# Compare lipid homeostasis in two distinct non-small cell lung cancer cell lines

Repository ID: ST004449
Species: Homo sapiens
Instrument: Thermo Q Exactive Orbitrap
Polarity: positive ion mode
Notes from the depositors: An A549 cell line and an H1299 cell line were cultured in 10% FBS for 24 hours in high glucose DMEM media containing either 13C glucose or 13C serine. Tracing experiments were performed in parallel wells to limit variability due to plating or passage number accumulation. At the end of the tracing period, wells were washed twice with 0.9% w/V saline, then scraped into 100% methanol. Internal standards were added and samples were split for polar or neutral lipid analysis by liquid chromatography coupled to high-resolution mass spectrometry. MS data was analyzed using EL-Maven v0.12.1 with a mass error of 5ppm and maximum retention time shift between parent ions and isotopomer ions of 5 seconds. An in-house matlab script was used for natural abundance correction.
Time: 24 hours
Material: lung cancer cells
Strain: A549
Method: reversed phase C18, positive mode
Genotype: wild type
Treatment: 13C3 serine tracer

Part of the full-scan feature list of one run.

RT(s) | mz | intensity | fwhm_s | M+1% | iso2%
676 | 1433.110 | 1.4e6 | 3 | - | -
676 | 1456.888 | 9.7e5 | 6 | 91 | -
676 | 1435.110 | 8.2e5 | 5 | - | -
676 | 723.048 | 7.4e5 | 3 | - | -
676 | 764.626 | 5.0e5 | 6 | - | -
676 | 360.149 | 3.3e5 | 56 | - | -
677 | 1077.340 | 1.8e6 | 3 | 113 | -
677 | 371.263 | 1.7e6 | 5 | - | -
677 | 743.536 | 1.7e6 | 9 | - | -
677 | 1459.117 | 1.3e6 | 3 | 67 | 68
677 | 878.567 | 1.1e6 | 5 | 56 | -
677 | 1483.115 | 1.0e6 | 4 | 73 | 88
677 | 1614.125 | 9.3e5 | 5 | 91 | 95
677 | 762.622 | 7.9e5 | 5 | - | -
677 | 823.523 | 7.7e5 | 8 | - | -
677 | 276.843 | 5.2e5 | 5 | - | -
677 | 686.564 | 4.5e5 | 3 | - | -
677 | 928.534 | 3.8e5 | 11 | - | -
677 | 597.487 | 3.5e5 | 10 | - | -
678 | 1421.103 | 1.8e6 | 5 | 89 | 51
678 | 372.266 | 7.9e5 | 6 | - | -
678 | 646.478 | 7.8e5 | 5 | - | -
678 | 593.548 | 6.5e5 | 4 | - | -
678 | 533.883 | 6.5e5 | 10 | - | -
678 | 712.523 | 6.0e5 | 10 | - | -
678 | 726.057 | 5.6e5 | 5 | - | -
678 | 747.535 | 3.9e5 | 6 | - | -
679 | 776.578 | 2.1e6 | 5 | 53 | -
679 | 783.515 | 1.3e6 | 8 | - | -
679 | 661.525 | 1.1e6 | 5 | 43 | -
679 | 876.549 | 6.8e5 | 7 | - | -
679 | 209.011 | 5.3e5 | 102 | - | -
679 | 825.531 | 4.5e5 | 8 | - | -
679 | 227.022 | 2.5e5 | 6 | - | -
680 | 684.568 | 2.0e6 | 4 | 49 | -
680 | 702.581 | 1.4e6 | 5 | - | -
680 | 688.526 | 1.3e6 | 10 | - | -
680 | 520.507 | 1.1e6 | 6 | 46 | -
680 | 724.560 | 8.9e5 | 7 | - | -
680 | 366.138 | 8.3e5 | 13 | - | -
680 | 492.476 | 7.3e5 | 3 | - | -
680 | 999.866 | 6.1e5 | 8 | - | -
680 | 798.523 | 3.6e5 | 5 | - | -
680 | 700.573 | 2.6e6 | 5 | 44 | -
680 | 722.551 | 2.0e6 | 6 | 48 | -
680 | 1487.084 | 1.6e6 | 8 | 60 | -
680 | 959.559 | 1.3e6 | 6 | - | -
680 | 1431.085 | 1.3e6 | 3 | 105 | -
680 | 727.034 | 1.1e6 | 4 | - | -
680 | 799.545 | 9.8e5 | 5 | - | -
680 | 884.540 | 6.7e5 | 6 | - | -
680 | 522.515 | 6.3e5 | 6 | - | -
680 | 385.345 | 5.4e5 | 4 | - | -
681 | 779.624 | 1.8e6 | 5 | - | -
681 | 728.038 | 9.7e5 | 5 | - | -
681 | 892.525 | 9.4e5 | 8 | 69 | -
681 | 1462.080 | 7.8e5 | 6 | - | -
681 | 804.503 | 3.6e5 | 4 | - | -
682 | 786.477 | 2.3e6 | 6 | 51 | 29
682 | 715.507 | 1.0e6 | 20 | - | -
682 | 998.287 | 7.6e5 | 3 | - | -
682 | 1070.633 | 7.2e5 | 5 | - | -
682 | 224.062 | 7.1e5 | 17 | - | -
682 | 549.342 | 6.7e5 | 3 | - | -
682 | 826.557 | 5.8e5 | 7 | - | -
682 | 764.588 | 5.1e5 | 5 | - | -
682 | 736.489 | 4.9e5 | 9 | - | -
682 | 386.237 | 3.6e5 | 8 | - | -
683 | 729.020 | 2.3e6 | 5 | - | -
683 | 513.303 | 1.8e6 | 6 | 48 | -
683 | 531.313 | 1.4e6 | 7 | 53 | -
683 | 711.944 | 1.4e6 | 4 | 82 | -
683 | 722.934 | 9.9e5 | 7 | - | -
683 | 548.340 | 8.5e5 | 8 | - | -
683 | 1000.285 | 7.0e5 | 4 | - | -
683 | 1132.789 | 6.8e5 | 4 | 66 | -
683 | 429.372 | 6.7e5 | 5 | - | -
684 | 1462.875 | 2.8e6 | 6 | 105 | 79
684 | 681.576 | 2.3e6 | 7 | 31 | -
684 | 1440.893 | 2.3e6 | 6 | 72 | 88
684 | 720.949 | 2.2e6 | 5 | 76 | -
684 | 903.594 | 2.2e6 | 6 | 49 | -
684 | 732.942 | 1.5e6 | 4 | - | -
684 | 720.494 | 1.4e6 | 6 | 47 | -
684 | 852.552 | 1.4e6 | 6 | 71 | -
684 | 666.497 | 9.9e5 | 4 | - | -
684 | 920.620 | 9.8e5 | 5 | - | -
684 | 1149.797 | 9.2e5 | 7 | - | -
684 | 731.941 | 9.0e5 | 5 | - | -
684 | 723.936 | 8.1e5 | 5 | - | -
684 | 1504.883 | 7.2e5 | 5 | - | -
684 | 604.601 | 6.4e5 | 5 | - | -
684 | 827.553 | 6.1e5 | 8 | - | -
684 | 742.930 | 5.8e5 | 6 | 99 | -
684 | 885.539 | 5.6e5 | 7 | - | -
684 | 1151.802 | 5.3e5 | 3 | - | -
684 | 523.471 | 5.2e5 | 4 | - | -
684 | 273.233 | 3.7e5 | 4 | - | -
684 | 606.607 | 3.1e5 | 4 | - | -
685 | 499.435 | 2.5e6 | 55 | - | -
685 | 760.488 | 2.3e6 | 5 | 39 | -
685 | 724.952 | 2.2e6 | 6 | 107 | -
685 | 517.446 | 2.2e6 | 96 | - | -
685 | 274.091 | 2.2e6 | 8 | - | -
685 | 664.489 | 1.7e6 | 5 | - | -
685 | 292.102 | 1.6e6 | 7 | - | -
685 | 738.540 | 1.4e6 | 6 | 37 | -
685 | 735.940 | 1.4e6 | 7 | - | -
685 | 676.525 | 1.4e6 | 6 | - | -
685 | 1237.812 | 1.3e6 | 5 | 58 | 71
685 | 630.618 | 1.0e6 | 6 | - | -
685 | 756.942 | 1.0e6 | 4 | 57 | -
685 | 948.723 | 9.6e5 | 4 | - | -
685 | 493.428 | 8.6e5 | 23 | - | -
685 | 1219.800 | 7.6e5 | 5 | - | -
685 | 1221.808 | 7.3e5 | 6 | - | -
685 | 490.417 | 6.9e5 | 7 | - | -
685 | 766.654 | 4.2e5 | 5 | - | -
685 | 661.617 | 4.1e5 | 9 | - | -
685 | 744.946 | 1.8e6 | 6 | 100 | -
685 | 1157.803 | 1.2e6 | 4 | - | -
685 | 1175.813 | 1.2e6 | 6 | 70 | 72
685 | 946.719 | 1.1e6 | 4 | - | -
685 | 736.584 | 1.0e6 | 3 | 47 | -
685 | 1482.903 | 9.9e5 | 10 | 94 | 64
685 | 760.628 | 9.0e5 | 4 | - | -
685 | 1159.810 | 8.0e5 | 8 | - | -
685 | 864.554 | 6.7e5 | 8 | - | -
685 | 848.768 | 5.7e5 | 11 | - | -
685 | 954.721 | 5.0e5 | 5 | - | -
686 | 457.388 | 1.9e6 | 82 | 38 | -
686 | 702.508 | 1.1e6 | 7 | - | -
686 | 1245.817 | 1.1e6 | 6 | 65 | -
686 | 797.580 | 9.2e5 | 16 | 60 | -
686 | 819.287 | 8.8e5 | 8 | - | -
686 | 368.388 | 8.0e5 | 5 | - | -
686 | 726.508 | 7.8e5 | 6 | - | -
686 | 204.086 | 6.3e5 | 7 | - | -
686 | 1448.896 | 6.2e5 | 4 | - | -
686 | 812.686 | 5.8e5 | 3 | - | -
686 | 366.108 | 5.5e5 | 16 | - | -
686 | 1586.124 | 4.5e5 | 4 | - | -
686 | 1584.117 | 4.4e5 | 5 | - | -
686 | 726.958 | 4.4e5 | 3 | - | -
686 | 381.297 | 4.1e5 | 8 | - | -
687 | 678.542 | 2.7e6 | 5 | - | -
687 | 728.260 | 2.5e6 | 4 | 31 | -
687 | 880.583 | 1.9e6 | 7 | 55 | -
687 | 624.275 | 1.6e6 | 5 | 27 | -
687 | 972.734 | 1.4e6 | 8 | - | -
687 | 684.540 | 1.3e6 | 6 | - | -
687 | 736.442 | 1.3e6 | 6 | 91 | -
687 | 755.938 | 1.3e6 | 4 | - | -
687 | 649.256 | 1.1e6 | 4 | - | -
687 | 803.601 | 1.0e6 | 16 | - | -
687 | 267.267 | 8.5e5 | 3 | - | -
687 | 340.004 | 7.8e5 | 4 | - | -
687 | 569.453 | 7.7e5 | 3 | - | -
687 | 860.536 | 7.7e5 | 12 | - | -
687 | 792.669 | 7.1e5 | 5 | - | -
687 | 909.625 | 5.6e5 | 5 | - | -
687 | 700.525 | 5.0e5 | 4 | - | -
687 | 357.317 | 4.4e5 | 12 | - | -
687 | 810.751 | 4.1e5 | 6 | - | -
687 | 304.299 | 3.6e5 | 5 | - | -
688 | 1263.829 | 2.1e6 | 8 | 71 | 71
688 | 835.525 | 1.9e6 | 12 | - | -
688 | 625.550 | 1.3e6 | 7 | - | -
688 | 810.679 | 7.8e5 | 6 | - | -
688 | 704.521 | 6.8e5 | 8 | - | -
688 | 800.590 | 6.6e5 | 6 | - | -
688 | 225.060 | 5.8e5 | 40 | - | -
688 | 955.726 | 4.9e5 | 5 | - | -
689 | 1438.077 | 1.4e6 | 3 | - | -
689 | 740.556 | 1.2e6 | 7 | - | -
689 | 1161.807 | 1.0e6 | 8 | - | -
689 | 801.595 | 7.5e5 | 8 | - | -
690 | 831.523 | 9.4e5 | 14 | - | -
690 | 1158.806 | 8.9e5 | 9 | - | -
690 | 822.524 | 8.7e5 | 12 | - | -
690 | 536.368 | 5.6e5 | 66 | - | -
690 | 716.557 | 2.8e6 | 12 | 48 | -
690 | 714.505 | 2.2e6 | 18 | - | -
690 | 1548.097 | 1.5e6 | 13 | - | -
690 | 878.565 | 1.2e6 | 4 | - | -
690 | 518.492 | 9.2e5 | 4 | - | -
690 | 283.047 | 9.0e5 | 25 | - | -
690 | 244.190 | 6.0e5 | 7 | - | -
691 | 792.605 | 2.5e6 | 10 | - | -
691 | 549.486 | 2.4e6 | 9 | 39 | -
691 | 497.380 | 2.2e6 | 42 | - | -
691 | 741.052 | 1.4e6 | 5 | 88 | -
691 | 1476.098 | 9.8e5 | 5 | - | -
691 | 500.438 | 8.7e5 | 18 | - | -
691 | 619.566 | 8.4e5 | 7 | - | -
691 | 845.589 | 7.8e5 | 11 | - | -
691 | 1567.068 | 7.4e5 | 11 | - | -
692 | 796.627 | 2.6e6 | 6 | 57 | -
692 | 1459.117 | 1.9e6 | 5 | 113 | -
692 | 1106.824 | 1.4e6 | 4 | 109 | -
692 | 1526.114 | 1.1e6 | 6 | - | -
692 | 878.819 | 9.9e5 | 6 | - | -
692 | 245.156 | 9.8e5 | 9 | - | -
692 | 518.448 | 9.4e5 | 42 | - | -
692 | 385.752 | 7.8e5 | 9 | - | -
692 | 1422.050 | 7.8e5 | 5 | 116 | -
693 | 492.425 | 2.1e6 | 91 | - | -
693 | 830.520 | 1.1e6 | 9 | - | -
693 | 751.527 | 9.1e5 | 7 | - | -
693 | 1446.037 | 6.7e5 | 4 | - | -
693 | 472.406 | 5.6e5 | 66 | - | -
694 | 1444.037 | 8.3e5 | 7 | - | -
695 | 1486.583 | 1.7e6 | 7 | 60 | -
695 | 918.541 | 1.7e6 | 10 | 44 | -
695 | 1569.078 | 1.3e6 | 7 | 59 | 58
695 | 1452.098 | 1.3e6 | 7 | 94 | -
695 | 1547.095 | 1.1e6 | 10 | - | -
695 | 1149.789 | 8.3e5 | 4 | - | -
695 | 1568.078 | 6.4e5 | 8 | - | -
695 | 391.283 | 4.7e5 | 5 | - | -
695 | 739.570 | 2.3e6 | 5 | - | -
695 | 702.541 | 1.5e6 | 9 | - | -
695 | 1525.111 | 1.2e6 | 10 | - | -
695 | 808.660 | 1.0e6 | 7 | - | -
695 | 880.583 | 6.6e5 | 3 | - | -
696 | 1133.313 | 1.4e6 | 4 | 197 | -
696 | 746.511 | 1.1e6 | 10 | - | -
696 | 1158.320 | 1.1e6 | 8 | - | -
696 | 1096.652 | 7.0e5 | 12 | - | -
696 | 590.510 | 4.5e5 | 5 | - | -
697 | 1560.097 | 1.6e6 | 4 | 68 | -
697 | 839.511 | 1.5e6 | 12 | 59 | -
697 | 865.564 | 1.1e6 | 19 | - | -
697 | 531.546 | 7.3e5 | 3 | - | -
697 | 553.528 | 7.1e5 | 3 | - | -
697 | 540.303 | 7.0e5 | 5 | - | -
697 | 831.559 | 6.2e5 | 4 | - | -
697 | 1478.900 | 6.2e5 | 4 | - | -
698 | 910.552 | 1.5e6 | 6 | 43 | -
698 | 865.612 | 9.5e5 | 3 | - | -
698 | 1470.048 | 6.9e5 | 4 | 86 | -
698 | 1595.094 | 5.9e5 | 3 | - | -
699 | 939.592 | 2.6e6 | 5 | 61 | -
699 | 917.610 | 2.0e6 | 5 | 44 | -
699 | 1146.323 | 9.1e5 | 6 | - | -
699 | 1476.891 | 6.4e5 | 4 | - | -
699 | 844.526 | 5.8e5 | 5 | - | -
700 | 797.526 | 1.6e6 | 11 | - | -
700 | 623.503 | 1.2e6 | 6 | 49 | -
700 | 1497.070 | 1.1e6 | 6 | - | -
700 | 1474.083 | 8.8e5 | 12 | - | -
700 | 645.580 | 8.1e5 | 5 | - | -
700 | 1518.047 | 7.7e5 | 7 | 94 | -
700 | 841.512 | 4.8e5 | 8 | - | -
701 | 831.658 | 2.8e6 | 9 | 72 | -
701 | 704.556 | 1.6e6 | 11 | - | -
701 | 1478.116 | 1.4e6 | 8 | 91 | -
701 | 661.391 | 1.3e6 | 8 | 53 | -
701 | 1158.825 | 1.2e6 | 8 | - | -
701 | 1537.099 | 9.8e5 | 11 | - | -
701 | 1502.111 | 9.3e5 | 9 | - | -
701 | 805.051 | 8.3e5 | 9 | - | -
701 | 646.585 | 6.0e5 | 6 | - | -
701 | 1476.092 | 4.3e5 | 7 | - | -
701 | 304.299 | 3.2e5 | 13 | - | -
701 | 855.656 | 1.9e6 | 5 | - | -
701 | 841.615 | 1.7e6 | 8 | 59 | -
701 | 581.492 | 1.2e6 | 5 | 36 | -
701 | 693.685 | 7.8e5 | 7 | - | -
701 | 824.537 | 7.0e5 | 6 | - | -
701 | 1551.119 | 5.8e5 | 17 | - | -
701 | 786.539 | 5.7e5 | 8 | - | -
701 | 1542.045 | 5.1e5 | 5 | 129 | -
702 | 713.654 | 2.4e6 | 8 | 61 | -
702 | 1562.112 | 2.3e6 | 8 | 112 | -
702 | 820.523 | 2.0e6 | 8 | 55 | -
702 | 793.052 | 1.8e6 | 7 | - | -
702 | 781.052 | 1.6e6 | 9 | - | -
702 | 1171.330 | 1.3e6 | 6 | 105 | -
702 | 1586.114 | 1.1e6 | 8 | 112 | -
702 | 662.500 | 1.1e6 | 6 | - | -
702 | 752.559 | 1.1e6 | 8 | 67 | -
702 | 1496.063 | 1.1e6 | 10 | - | -
702 | 1481.067 | 1.1e6 | 5 | - | -
702 | 1183.833 | 9.2e5 | 6 | - | -
702 | 862.509 | 9.2e5 | 8 | - | -
702 | 535.366 | 6.0e5 | 19 | - | -
702 | 735.513 | 5.7e5 | 5 | - | -
703 | 1498.080 | 2.1e6 | 8 | 81 | 45
703 | 576.506 | 2.1e6 | 10 | - | -
703 | 672.494 | 1.2e6 | 6 | - | -
703 | 1159.329 | 1.2e6 | 8 | - | -
703 | 1544.063 | 1.0e6 | 8 | 114 | 100
703 | 1505.068 | 9.5e5 | 3 | - | -
703 | 1462.023 | 9.0e5 | 4 | - | -
703 | 1568.061 | 7.0e5 | 5 | - | -
703 | 735.636 | 6.2e5 | 4 | - | -
703 | 204.853 | 4.0e5 | 4 | - | -
704 | 648.495 | 1.6e6 | 6 | - | -
704 | 1520.065 | 1.5e6 | 8 | 109 | 110
704 | 1590.142 | 1.2e6 | 11 | 101 | -
704 | 944.556 | 8.3e5 | 11 | - | -
704 | 586.438 | 7.9e5 | 4 | - | -
704 | 299.078 | 6.7e5 | 47 | - | -
704 | 798.527 | 6.5e5 | 8 | - | -
704 | 222.350 | 4.3e5 | 11 | - | -
705 | 835.592 | 2.8e6 | 6 | - | -
705 | 882.600 | 2.3e6 | 8 | 65 | -
705 | 788.553 | 1.1e6 | 3 | - | -
705 | 1281.840 | 8.1e5 | 5 | - | -
705 | 865.527 | 7.5e5 | 20 | - | -
705 | 1615.148 | 6.9e5 | 6 | - | -
706 | 819.583 | 2.8e6 | 26 | - | -
706 | 655.317 | 2.2e6 | 5 | 32 | -
706 | 633.580 | 2.2e6 | 7 | - | -
706 | 1036.996 | 1.6e6 | 8 | 64 | -
706 | 838.507 | 1.4e6 | 13 | - | -
706 | 764.944 | 1.2e6 | 3 | - | -
706 | 723.601 | 8.5e5 | 19 | - | -
706 | 753.954 | 8.0e5 | 5 | 84 | -
706 | 1074.306 | 6.9e5 | 3 | - | -
706 | 743.966 | 4.6e5 | 7 | - | -
706 | 744.947 | 1.3e6 | 7 | 103 | -
706 | 815.990 | 7.2e5 | 4 | 66 | -
706 | 733.957 | 6.3e5 | 7 | 113 | -
706 | 660.613 | 6.1e5 | 18 | - | -
706 | 937.573 | 5.7e5 | 4 | - | -
706 | 686.511 | 5.6e5 | 12 | - | -
706 | 684.608 | 4.8e5 | 11 | - | -
706 | 742.963 | 4.2e5 | 4 | - | -
706 | 313.273 | 3.2e5 | 4 | - | -
706 | 321.227 | 3.0e5 | 12 | - | -
707 | 846.541 | 1.1e6 | 9 | - | -
707 | 774.550 | 9.7e5 | 6 | 56 | -
707 | 1526.112 | 8.9e5 | 7 | 65 | 73
707 | 754.574 | 8.9e5 | 5 | - | -
707 | 787.520 | 8.8e5 | 7 | - | -
707 | 649.519 | 7.4e5 | 6 | - | -
707 | 772.522 | 7.2e5 | 13 | - | -
707 | 482.265 | 4.9e5 | 7 | - | -
707 | 712.642 | 4.6e5 | 8 | - | -
707 | 433.298 | 2.8e5 | 6 | - | -
708 | 711.565 | 2.5e6 | 6 | 34 | -
708 | 1504.131 | 1.6e6 | 7 | 78 | -
708 | 1567.148 | 1.4e6 | 6 | 82 | -
708 | 888.525 | 1.0e6 | 6 | 59 | 41
708 | 634.584 | 1.0e6 | 8 | - | -
708 | 826.509 | 9.9e5 | 7 | - | -
708 | 1570.074 | 8.0e5 | 7 | - | -
708 | 649.495 | 4.9e5 | 8 | - | -
708 | 729.524 | 4.0e5 | 8 | - | -
709 | 850.554 | 2.7e6 | 7 | 47 | 20
709 | 912.569 | 2.7e6 | 6 | 56 | -
709 | 1554.145 | 2.3e6 | 5 | 78 | -
709 | 1493.134 | 1.3e6 | 3 | - | -
709 | 867.631 | 1.3e6 | 7 | 65 | -
709 | 720.495 | 1.1e6 | 7 | - | -
709 | 1041.926 | 1.1e6 | 5 | - | -
709 | 965.862 | 1.0e6 | 6 | 57 | -
709 | 1616.161 | 1.0e6 | 5 | - | -
709 | 1021.831 | 1.0e6 | 7 | 87 | -
709 | 881.672 | 8.2e5 | 4 | - | -
709 | 969.834 | 7.9e5 | 16 | - | -
709 | 848.770 | 6.6e5 | 12 | - | -
709 | 1548.094 | 6.4e5 | 9 | 100 | 101
709 | 828.509 | 5.8e5 | 7 | - | -
709 | 731.576 | 5.3e5 | 7 | - | -
709 | 628.537 | 5.3e5 | 14 | - | -
709 | 338.341 | 3.7e5 | 10 | - | -
710 | 1534.078 | 1.8e6 | 5 | 70 | 66
710 | 1530.146 | 1.3e6 | 9 | - | -
710 | 880.580 | 1.1e6 | 8 | - | -
710 | 1592.163 | 1.1e6 | 6 | 101 | -
710 | 563.502 | 8.0e5 | 6 | - | -
710 | 778.573 | 7.0e5 | 7 | - | -
710 | 683.605 | 7.0e5 | 17 | - | -
710 | 819.658 | 6.0e5 | 7 | - | -
710 | 848.540 | 5.5e5 | 8 | - | -
710 | 1555.056 | 5.4e5 | 3 | - | -
710 | 1508.064 | 5.1e5 | 10 | - | -
710 | 726.504 | 1.4e6 | 6 | 48 | -
710 | 805.613 | 1.3e6 | 11 | - | -
710 | 1532.065 | 1.2e6 | 6 | - | -
710 | 1556.061 | 9.6e5 | 6 | 77 | 75
710 | 657.234 | 9.5e5 | 18 | - | -
710 | 1596.092 | 8.3e5 | 6 | 107 | 98
710 | 1552.126 | 8.1e5 | 7 | - | -
710 | 804.491 | 7.6e5 | 8 | - | -
710 | 1532.154 | 5.9e5 | 5 | - | -
710 | 847.543 | 5.4e5 | 8 | - | -
710 | 349.236 | 4.8e5 | 17 | - | -
710 | 578.521 | 3.9e5 | 8 | - | -
710 | 869.598 | 3.3e5 | 9 | - | -
711 | 888.568 | 2.1e6 | 12 | - | -
711 | 601.518 | 1.6e6 | 10 | 40 | -
711 | 1450.914 | 1.0e6 | 7 | 118 | -
711 | 1572.091 | 9.2e5 | 9 | 111 | -
711 | 580.529 | 4.8e5 | 11 | - | -
712 | 1177.830 | 2.5e6 | 6 | 76 | 82
712 | 282.050 | 1.4e6 | 53 | - | -
